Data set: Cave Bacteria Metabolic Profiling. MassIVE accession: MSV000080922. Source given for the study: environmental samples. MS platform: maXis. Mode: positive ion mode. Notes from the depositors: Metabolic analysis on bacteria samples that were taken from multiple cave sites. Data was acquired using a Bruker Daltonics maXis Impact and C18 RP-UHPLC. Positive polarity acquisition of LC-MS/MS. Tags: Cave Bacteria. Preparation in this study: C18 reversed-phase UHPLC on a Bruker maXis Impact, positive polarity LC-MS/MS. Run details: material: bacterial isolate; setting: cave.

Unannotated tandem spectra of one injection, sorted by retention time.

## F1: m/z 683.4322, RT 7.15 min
132.9905		91
170.0428		70
173.1230		83
191.0729		77
204.1001		79
205.0950		72
230.1166		76
244.1305		73
254.9095		75
259.1703		89
263.1438		70
287.0468		71
319.2244		73
344.2033		93
345.2404		180
375.1034		83
385.1738		110
402.0612		76
405.1641		100
405.3121		106
406.2892		101
415.0664		84
466.2297		87
472.0807		73
477.1907		71
498.8286		101
508.3206		70
529.8673		87
535.6942		77
546.4812		72
549.3846		71
555.2612		72
602.0047		77
664.3011		94
681.4242		91
683.4316		1000

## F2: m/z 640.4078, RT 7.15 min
126.0597		132
133.0868		181
155.0690		121
172.0732		105
184.1307		116
185.0546		107
189.1681		109
199.0876		190
203.0590		107
211.1009		118
211.2003		112
221.0918		109
221.1391		109
233.1106		101
243.1330		121
252.1433		129
253.0721		109
264.9978		103
281.1036		116
293.1577		110
301.1378		181
348.2941		110
355.2281		114
359.2179		143
365.1350		438
443.1318		114
447.1200		158
491.3188		125
497.1209		101
499.1172		103
507.1426		103
599.3740		109
602.0164		141
636.7283		105
637.6465		105
640.4079		1000

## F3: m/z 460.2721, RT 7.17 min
136.0992		42
137.1037		37
147.0918		35
156.0755		21
162.1051		38
163.1259		23
164.1274		31
176.1181		81
177.1383		185
178.1405		35
179.1515		38
180.1608		34
192.1488		25
197.1114		72
205.1560		49
206.0919		22
218.1644		114
220.1799		536
221.1835		68
246.1598		79
247.1607		28
264.1700		1000
265.1737		146
405.1759		21

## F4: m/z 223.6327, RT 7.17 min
121.0782		207
122.0811		179
133.0745		130
134.0811		140
135.0915		273
136.0939		190
147.0903		337
149.1069		822
150.1137		231
151.1228		183
153.0491		448
161.1039		241
162.1063		228
163.1222		266
164.1200		180
165.0477		123
166.0536		153
167.0635		222
168.0695		237
174.1046		161
176.1194		373
177.1345		147
178.1353		392
179.1411		170
181.0790		1000
182.0849		497
189.1261		221
190.1331		264
192.1493		480
193.1469		166
195.0938		343
196.0998		287
197.1100		590
204.1492		563
206.1641		226
207.1731		132

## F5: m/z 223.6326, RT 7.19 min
109.0748		304
120.0782		278
121.0755		603
133.0755		233
134.0831		219
135.0909		255
136.0937		171
137.1056		198
147.0916		378
149.1063		873
150.1127		271
151.1171		181
153.0477		871
161.1039		272
162.1038		234
163.1218		337
165.1362		207
167.0636		356
168.0704		501
174.1004		161
175.1165		156
176.1162		375
177.1303		170
178.1325		518
179.1382		222
181.0793		1000
182.0853		528
190.1331		309
192.1488		712
193.1516		160
195.0947		312
196.1015		262
197.1103		753
204.1486		401
206.1604		217
207.1717		210

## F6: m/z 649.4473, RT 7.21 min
101.0583		58
102.0558		77
129.1062		65
134.0884		56
142.9527		65
147.0756		61
150.0239		57
170.1360		56
184.0753		166
233.1964		74
270.8933		56
279.0576		58
280.2043		72
288.1118		62
313.9166		57
314.1340		58
328.9859		63
337.2502		58
349.1624		66
350.0432		57
360.2438		61
369.2972		62
373.2030		59
404.3280		60
440.2198		60
459.0467		60
518.7479		68
519.2686		75
545.2640		59
555.3967		60
570.8774		58
591.3128		63
599.6411		65
647.4764		66
647.6835		88
649.4449		1000

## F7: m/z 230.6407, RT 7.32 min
119.0610		126
121.0757		205
122.0833		114
135.0901		245
136.0972		179
137.1063		139
145.0764		138
147.0876		129
149.1066		316
152.0425		97
153.0481		1000
154.0539		133
161.1058		321
162.1050		127
163.1192		272
164.1195		208
165.0481		96
168.0703		393
169.0789		478
170.0820		133
174.1027		111
175.1180		116
176.1191		335
178.1342		391
179.1430		96
180.0709		255
189.1228		178
190.1316		98
192.1501		402
195.0949		450
196.1004		116
204.1486		285
206.1635		205
209.1097		217
210.1168		138
211.1274		187

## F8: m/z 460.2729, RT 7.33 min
135.0923		25
147.0902		20
163.1226		200
164.1253		36
165.1384		75
176.1171		67
191.1394		26
204.1497		198
205.1525		27
206.1651		528
207.1690		81
211.1251		106
232.1434		77
250.1547		1000
251.1561		164
252.1595		32

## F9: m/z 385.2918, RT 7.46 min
91.0541		49
107.0885		37
127.1108		32
137.1300		47
152.1326		63
173.0105		39
179.1534		32
182.8894		32
193.0674		32
193.0868		32
209.0968		34
216.0757		37
217.1579		36
221.0889		34
230.1319		42
238.1676		33
247.2342		54
249.0628		37
275.0479		32
294.0570		32
294.2206		38
296.2802		32
299.1955		35
309.9769		36
313.8878		44
319.1854		32
324.3259		55
325.2205		40
327.2286		233
328.0747		34
328.2242		51
351.2905		35
382.4381		36
383.1459		36
383.3132		52
385.2915		1000

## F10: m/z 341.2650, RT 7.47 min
93.0686		115
94.0621		107
102.0961		122
106.0727		115
107.0885		119
125.0619		106
126.9831		93
137.0998		103
141.0495		109
142.0499		99
148.0198		91
149.1392		188
150.0509		91
152.0639		104
152.1129		91
154.0657		91
157.0630		96
159.1224		90
163.1621		85
170.0039		93
195.0806		87
197.0455		101
199.1213		104
200.9966		83
204.1993		133
205.0125		91
207.1154		115
213.1286		117
237.1533		101
258.1281		90
281.2493		87
295.1351		85
304.2745		90
339.1864		101
339.2136		133
341.2647		1000

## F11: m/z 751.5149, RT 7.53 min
89.0621		99
108.0822		79
135.0615		66
139.1414		62
147.1142		64
163.1163		80
173.1386		70
177.1370		66
186.1293		60
219.1198		84
230.1167		69
233.1935		66
244.1216		65
247.2184		77
261.1194		76
291.2293		87
311.9116		66
317.1501		64
321.2421		79
327.1774		72
328.2402		81
335.2675		67
343.2208		127
366.8834		66
419.2479		63
437.1711		66
448.1208		77
460.9568		69
483.2627		63
504.6567		70
547.4526		62
577.5200		79
578.5210		63
672.1316		64
687.9462		63
751.5147		1000

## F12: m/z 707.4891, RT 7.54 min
103.0523		19
113.0966		21
116.0711		25
132.0773		25
133.0858		23
139.1110		21
147.0805		26
177.1158		38
179.1533		19
190.9273		22
195.0888		19
209.0968		25
223.1388		19
227.1353		24
229.1529		21
247.2029		19
268.9178		20
285.0499		20
298.2747		19
303.9832		19
327.2262		47
328.2273		19
338.9353		21
343.2195		29
346.2419		20
371.8114		23
399.2403		20
407.9295		20
413.2411		19
420.2579		20
421.2487		19
505.1124		21
563.4962		22
691.3812		25
705.3604		26
707.4874		1000

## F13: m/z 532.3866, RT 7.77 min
93.0700		518
99.0779		666
123.0471		429
140.0479		444
147.0829		452
151.0752		511
155.0874		429
165.0642		526
165.0933		533
170.0894		481
181.0769		429
183.0238		429
191.1113		459
209.1210		681
231.1552		689
233.1753		548
234.1811		459
260.0958		437
278.1354		466
290.2084		489
307.2217		429
321.2375		681
325.2150		718
349.2666		444
350.7280		644
351.0482		585
357.7200		489
358.1525		437
358.4045		504
359.2067		578
364.2757		748
487.3789		570
488.1735		570
492.1518		437
530.3733		637
532.3877		1000

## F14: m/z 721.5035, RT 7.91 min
80.9475		36
87.0422		33
129.1018		34
133.0799		28
137.1316		33
140.0739		35
172.9922		29
179.1027		32
189.0506		30
193.0839		29
230.1077		32
246.2412		34
286.8381		36
296.2356		32
304.2662		33
354.1761		42
355.1982		28
362.9572		29
365.1418		31
372.2178		31
379.1836		30
390.2598		31
426.2101		33
431.2537		29
437.1870		45
453.1718		32
453.2621		30
471.8432		31
491.3012		30
526.9795		29
551.4130		31
551.5036		74
597.3317		34
702.8221		32
710.1183		29
721.5049		1000

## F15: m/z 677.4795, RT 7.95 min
89.0604		16
133.0822		23
134.0885		19
135.1170		17
139.0500		16
140.9079		17
147.0492		18
175.1269		15
178.8794		15
184.0725		19
207.0324		15
213.0357		15
229.0777		22
283.2707		15
305.2495		21
322.2466		18
327.2297		24
328.2223		21
330.2385		17
333.8279		15
341.2410		15
343.1899		17
343.2333		41
343.2672		16
347.1265		16
351.2450		43
351.3116		23
353.2578		17
450.1978		15
460.2856		18
468.9462		19
470.7170		15
551.3291		17
600.5278		16
674.5297		18
677.4789		1000

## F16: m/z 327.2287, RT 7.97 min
89.0622		100
93.0662		73
95.0836		81
97.0681		95
97.1034		88
107.0885		86
109.1013		183
120.0820		103
121.1036		96
135.1193		103
149.0688		106
151.1486		86
156.1725		98
168.0708		89
169.0463		85
171.1280		95
177.1582		81
182.1670		86
187.1097		88
198.0681		78
198.1045		95
199.1213		91
209.1400		75
217.9729		77
241.1092		73
243.1754		78
245.1446		75
265.2568		79
267.2645		84
271.1193		81
271.2081		73
281.1695		99
284.2083		88
286.2280		258
287.2367		140
327.2281		1000

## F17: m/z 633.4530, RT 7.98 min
89.0603		20
168.1069		19
177.1101		14
184.8895		19
188.0271		14
201.0671		18
233.1451		18
256.8300		15
295.1248		14
301.1413		29
301.1758		15
302.1463		14
302.2357		14
303.1625		15
305.2414		31
307.2222		15
312.1610		17
315.1851		13
325.2115		14
327.1106		15
327.2313		40
329.2448		17
333.1564		16
337.0899		14
347.0451		15
351.2540		63
352.2573		23
373.2233		15
389.1899		15
398.2560		15
407.5001		16
414.2731		15
444.1618		13
463.1575		16
569.4019		14
633.4532		1000

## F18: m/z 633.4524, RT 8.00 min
80.9512		36
121.0664		32
128.9980		27
133.0845		27
173.1282		27
177.0444		27
177.1132		24
178.1252		25
182.9297		27
239.1664		26
240.1194		27
241.1063		28
258.0770		25
272.8830		41
290.2111		27
295.3126		30
301.1395		52
302.1488		34
309.1306		27
321.2359		42
327.2257		90
328.2258		42
337.0986		25
337.2249		24
345.2317		42
349.2110		36
351.2468		62
352.2560		36
369.2135		27
378.2205		28
393.2499		27
408.3512		25
522.0358		29
547.3179		26
568.1409		26
633.4521		1000

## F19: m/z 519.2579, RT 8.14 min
85.0398		16
184.0578		14
194.1238		16
197.1096		14
198.2275		19
215.1472		12
241.0749		12
251.0449		86
251.1342		19
252.0472		30
268.1230		13
288.2300		13
301.1618		13
307.1083		87
307.1580		16
308.1116		56
309.1130		15
309.1409		13
328.2546		13
338.1928		12
350.7652		14
362.9809		16
363.1686		200
364.1709		83
365.1821		18
381.3581		13
387.1794		13
419.2368		36
420.2377		21
421.2364		18
499.3125		13
505.8139		13
516.3243		16
517.1603		14
517.3563		19
519.2585		1000

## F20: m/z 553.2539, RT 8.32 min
87.0551		77
96.0875		86
133.1006		112
134.0724		75
140.0739		83
142.0285		67
176.1411		69
177.1608		75
184.8921		67
185.1328		71
192.0303		69
197.1217		86
206.1496		89
225.1446		74
232.1354		70
247.1307		70
262.1805		85
267.2385		69
277.1319		81
284.2920		69
291.2416		83
299.1610		85
301.1403		128
302.1772		85
303.1867		70
309.0152		97
326.2021		161
327.2266		71
364.9064		73
369.2517		74
419.1801		100
433.2415		74
516.4822		73
517.3231		78
550.6805		75
553.2543		1000

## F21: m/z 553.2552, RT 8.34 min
119.0799		79
120.0892		99
133.0818		80
139.1227		93
141.0424		103
147.0202		79
151.1534		88
164.9314		80
166.0489		85
173.0785		91
183.2148		97
205.1177		90
211.0963		88
211.1519		103
240.1502		85
250.1760		82
251.0461		82
267.1507		79
284.1009		86
287.2422		114
299.0854		99
301.1354		155
302.1526		85
309.2213		82
330.2853		85
387.1208		86
419.1812		86
436.1964		85
480.1827		94
496.0179		86
533.3503		80
550.3625		94
551.3408		96
551.4970		91
551.5670		85
553.2554		1000

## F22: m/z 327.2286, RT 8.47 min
84.8695		105
95.0847		82
109.0993		105
109.9689		116
111.0827		98
123.0450		72
124.0901		142
133.1098		113
145.9858		85
147.0733		86
155.0190		88
168.8552		70
169.1342		73
177.1635		67
177.8123		96
187.1124		72
193.1945		79
207.1221		69
209.1802		85
220.1202		69
240.8793		76
242.1567		72
243.2250		92
250.0614		88
267.1248		79
267.2061		82
268.1817		86
269.1759		129
273.1852		70
285.2006		115
293.2361		85
297.2115		73
298.2370		69
311.2276		70
325.2141		154
327.2276		1000

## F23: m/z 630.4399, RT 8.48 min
84.9262		352
89.0586		438
101.0964		407
115.0754		747
117.0910		994
140.0692		401
175.1358		586
176.1464		407
224.1763		401
233.1785		370
236.1167		389
237.0094		370
284.8107		494
301.1362		624
302.1481		420
306.2506		438
313.1982		512
324.2552		383
325.2198		685
327.2244		1000
328.2320		426
331.2002		488
332.2572		376
351.2508		969
359.0146		352
365.1154		407
373.2541		395
389.2564		617
417.2075		401
447.2909		734
448.2767		358
448.3037		568
505.3372		704
561.3530		389
563.3705		846
621.4244		944

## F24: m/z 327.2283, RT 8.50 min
86.0639		111
95.0838		128
111.1140		82
120.0885		111
124.1210		136
135.0846		85
135.1173		92
144.1422		75
150.1458		92
152.1129		77
153.1295		107
160.0816		84
171.0810		85
177.1687		105
181.1783		97
183.0779		100
188.9767		90
193.1999		85
200.8810		93
205.0835		95
209.2031		97
213.1633		102
215.1328		75
223.1536		103
224.1256		133
231.2126		111
233.1874		92
242.1627		100
251.1815		107
266.2482		92
268.1327		92
269.1622		93
283.1936		97
284.2032		136
325.2509		77
327.2279		1000

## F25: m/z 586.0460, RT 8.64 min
125.9875		110
153.0632		97
191.9560		98
195.1000		101
205.1674		95
223.0913		91
227.1337		88
237.1043		94
257.0658		91
263.1297		129
286.9425		110
289.9416		129
293.1617		97
301.1430		217
301.1688		90
305.3156		94
310.9996		127
317.1855		88
320.2267		98
327.2208		111
335.1965		118
349.9617		88
388.2480		98
411.9904		88
421.2547		462
421.3141		88
422.2590		137
422.2923		95
455.9911		116
475.9937		126
495.9932		107
525.3561		113
539.2610		91
558.0163		1000
559.0252		280
586.0433		324

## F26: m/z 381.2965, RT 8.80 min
83.0886		387
91.0542		323
95.0887		306
97.1015		376
101.0704		301
107.0854		764
121.1047		393
121.1321		312
123.0781		414
131.0061		409
135.1180		1000
139.1149		473
147.1144		607
149.1305		301
151.0729		285
153.1616		339
177.1583		301
183.1235		301
189.1600		285
201.0954		349
203.1413		333
214.2504		919
215.2698		296
237.2177		296
241.0569		306
251.0400		306
268.0191		355
281.2971		290
291.1568		306
303.2665		306
303.3025		290
321.3145		425
329.3182		355
338.3383		930
373.1928		344
381.2908		543

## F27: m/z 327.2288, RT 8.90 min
93.0720		98
95.0848		77
96.0914		82
98.1049		70
98.9830		66
99.0404		97
116.9724		91
118.9694		78
121.0161		90
123.1222		74
133.0594		75
133.1259		86
135.1171		91
137.8713		73
191.1637		73
196.8978		71
213.0648		75
214.1281		69
215.8819		65
216.0872		91
216.8827		69
222.8599		71
224.9926		66
226.0912		70
229.1500		82
233.1907		82
241.1618		70
242.1599		69
254.1422		69
283.1836		74
285.2983		66
309.2076		79
310.1451		66
311.3154		69
325.2159		144
327.2286		1000

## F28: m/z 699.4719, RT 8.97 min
97.1074		76
117.0928		64
118.0951		56
137.0626		59
160.9380		49
168.0169		47
171.0007		72
206.8982		57
211.1416		55
228.1102		56
237.1198		53
245.1634		54
247.1646		98
249.1132		73
262.8345		50
264.1542		95
300.8035		48
311.2922		51
327.2278		50
331.2328		49
342.1820		62
352.1705		55
355.1910		48
361.3386		63
375.2809		51
376.3265		50
377.2202		50
421.2002		55
447.2908		66
469.0456		60
505.3202		54
564.3787		64
593.0842		52
606.7159		59
621.4274		63
699.4698		1000

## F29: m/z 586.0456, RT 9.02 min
95.0828		100
153.9770		98
154.1028		98
156.1800		104
162.9033		102
230.1109		107
237.1963		98
241.1371		124
247.1968		97
267.2127		105
271.1751		102
285.8864		98
289.9405		164
296.1948		102
301.1378		254
311.0034		150
313.2086		105
331.9495		111
332.2248		107
335.0058		109
346.6640		93
347.9568		93
349.9666		104
363.0220		95
371.9651		93
373.9582		117
393.9728		138
413.9742		181
472.9193		93
475.1655		97
475.9847		233
494.0100		93
558.0117		1000
559.0103		167
583.5375		140
586.0412		454

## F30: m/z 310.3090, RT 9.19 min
85.1021		52
91.0541		52
94.0659		62
98.0596		95
100.0736		50
107.0822		50
117.1099		44
136.1239		53
148.1165		54
149.0250		69
156.1674		53
161.1371		47
162.1075		49
164.8778		47
167.0853		45
170.1529		55
185.8633		57
193.1032		61
195.1165		47
197.1096		44
204.8843		43
210.8941		44
214.1279		45
214.8703		70
218.8747		65
221.0710		71
236.1044		49
245.1499		64
250.0958		59
255.1062		49
268.1425		45
268.3070		69
273.8853		59
281.1469		44
297.1497		52
310.3087		1000

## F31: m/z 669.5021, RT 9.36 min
86.0601		177
103.0037		117
117.0947		117
121.0202		125
137.0088		181
146.9116		111
162.9105		111
168.0010		127
194.1180		144
201.2415		138
218.1575		117
223.0642		113
233.1568		119
234.1475		119
249.1534		164
273.9507		177
280.1517		213
293.1947		121
298.1678		119
328.3980		111
333.2138		117
335.1959		327
339.1957		230
410.2768		115
456.2950		113
479.3548		117
539.4171		113
540.0080		154
568.4191		127
592.0424		138
622.0252		1000
623.0293		224
623.4695		158
624.0233		162
628.0150		160
667.3981		316

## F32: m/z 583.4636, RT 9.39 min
124.1142		62
125.0972		60
129.1084		82
183.1768		56
188.0049		55
200.0701		56
205.1430		60
209.1194		58
219.0626		63
229.1495		61
235.1084		63
236.1228		78
238.1075		61
239.1063		60
240.1929		56
254.1369		126
256.1144		69
340.1508		69
351.2414		81
351.9517		68
355.0365		63
383.1607		56
393.9662		116
402.7424		57
413.9811		62
414.9630		61
453.3996		56
455.9809		66
475.9895		147
493.9991		69
538.0283		57
556.5350		64
556.8586		59
558.0114		1000
581.2629		97
581.4340		69

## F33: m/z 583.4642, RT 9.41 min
119.0839		76
164.0694		95
201.8764		101
230.9826		83
235.7529		85
236.1259		281
238.1066		578
244.9169		104
248.9849		92
249.2286		89
254.1404		127
256.0910		80
274.9319		89
287.9389		75
288.1014		110
288.1577		96
311.2059		99
328.0201		87
329.9547		130
338.1593		79
340.3671		75
358.2196		78
368.2481		76
381.1284		84
393.9644		312
413.9741		113
424.2642		79
433.2490		84
455.9835		167
456.0190		87
475.9926		313
498.2887		91
558.0139		1000
559.0126		104
568.1161		80
581.3462		121

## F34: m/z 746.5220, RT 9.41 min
108.0882		318
117.0892		1000
157.1228		292
175.1315		494
186.1272		266
195.0049		283
233.1730		356
255.1572		347
313.2003		292
331.2058		347
371.2413		266
389.2521		496
390.2567		278
400.7622		173
445.2755		176
447.2892		544
448.2907		285
448.3195		195
503.3135		375
505.3345		173
561.3621		188
562.3758		183
563.3790		501
605.5491		219
619.3976		349
621.4119		584
661.4561		185
664.0512		245
677.4424		202
679.4573		330
680.4574		287
685.4534		249
686.4626		200
737.5046		259
743.4720		230
744.8402		399

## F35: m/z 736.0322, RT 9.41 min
78.0095		142
81.9611		132
87.0440		169
99.0809		243
100.0834		175
101.0622		120
101.0961		147
108.0860		368
115.0737		489
117.0919		483
118.0948		123
157.1256		276
168.0009		140
175.1307		1000
181.9521		140
209.1309		129
233.1270		180
233.1714		333
273.1814		125
288.1587		120
289.1783		145
291.2166		173
305.1587		127
309.2259		235
312.1674		123
347.1592		123
352.2218		132
379.7405		125
447.2913		245
458.8163		180
466.3207		129
467.3103		125
505.3461		191
554.3566		186
563.3758		143
733.5302		213

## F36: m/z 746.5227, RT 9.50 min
101.0955		326
109.0866		339
115.0742		427
117.0904		1000
157.1190		706
158.1256		312
175.1301		747
176.1339		500
185.1202		422
186.1220		390
194.9958		725
209.8013		303
213.0935		326
233.1711		330
302.1454		326
317.1864		348
327.3115		339
352.3041		307
379.2202		385
389.2467		601
424.1621		303
431.2119		321
447.2950		344
448.2920		303
468.3098		335
491.3438		541
563.3828		656
605.5428		317
621.4063		541
633.3665		312
663.4922		472
664.4908		427
685.4677		784
686.4756		376
744.4603		701
744.6880		335

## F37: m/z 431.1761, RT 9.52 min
97.1013		20
123.1154		19
131.0490		20
133.0660		18
133.0994		18
134.0697		19
138.1022		18
145.0641		19
145.1078		21
148.0413		18
152.1225		22
163.1238		23
177.1659		18
187.1448		23
190.1342		18
191.1804		20
197.0034		21
214.9866		18
219.1804		23
248.0283		26
261.0517		18
273.2242		26
286.1278		20
333.2574		23
337.2135		19
338.3331		39
343.2263		18
399.1247		22
401.1274		32
415.0456		20
415.1427		69
416.1540		91
416.2300		20
417.1532		32
429.3156		26
431.1764		1000

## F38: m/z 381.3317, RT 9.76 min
81.0727		118
86.0601		110
93.0727		146
96.0912		92
109.0991		148
111.0825		138
120.0818		85
123.1352		85
129.0655		128
137.1300		123
157.1051		103
163.0780		82
172.0859		103
175.1082		90
177.1579		85
185.0757		90
185.1271		89
187.0061		92
205.1915		93
214.2515		84
231.1730		87
255.2615		93
259.2018		84
261.1062		125
288.2094		111
309.2000		103
335.1069		87
338.3424		148
339.2299		87
340.2266		89
341.2148		130
343.2225		113
379.2065		103
379.2682		116
379.2953		118
381.3317		1000

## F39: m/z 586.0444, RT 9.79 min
125.9964		48
130.1086		56
157.0603		53
177.0861		269
193.1182		177
204.9849		48
212.1398		52
226.9762		48
229.9355		56
241.1458		47
253.1050		51
271.2203		65
290.9444		48
299.1881		48
307.9521		49
309.1985		102
315.1386		58
321.2692		57
337.2289		75
352.9460		51
371.9641		62
373.9757		48
393.9732		58
398.1165		54
411.9695		48
413.9731		174
442.0104		48
455.9854		143
473.2468		49
475.9903		150
495.9977		100
511.2909		48
558.0120		1000
558.0930		72
559.0135		117
586.0427		232

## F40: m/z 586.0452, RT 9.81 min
131.0354		60
131.9562		65
135.0775		64
177.0881		313
178.0897		62
185.9551		65
187.1148		59
193.1203		119
206.9721		67
207.1338		60
211.0671		68
221.1151		59
233.0445		59
253.2014		58
283.2770		65
290.0075		64
302.7676		61
309.1983		59
310.2089		64
327.2229		95
331.3080		63
331.9500		81
332.9491		58
347.9709		66
373.9618		61
411.9727		90
413.9727		98
414.9565		66
455.9845		76
469.3534		86
475.9949		173
477.0017		100
504.0133		66
558.0140		1000
559.0143		119
586.0442		474
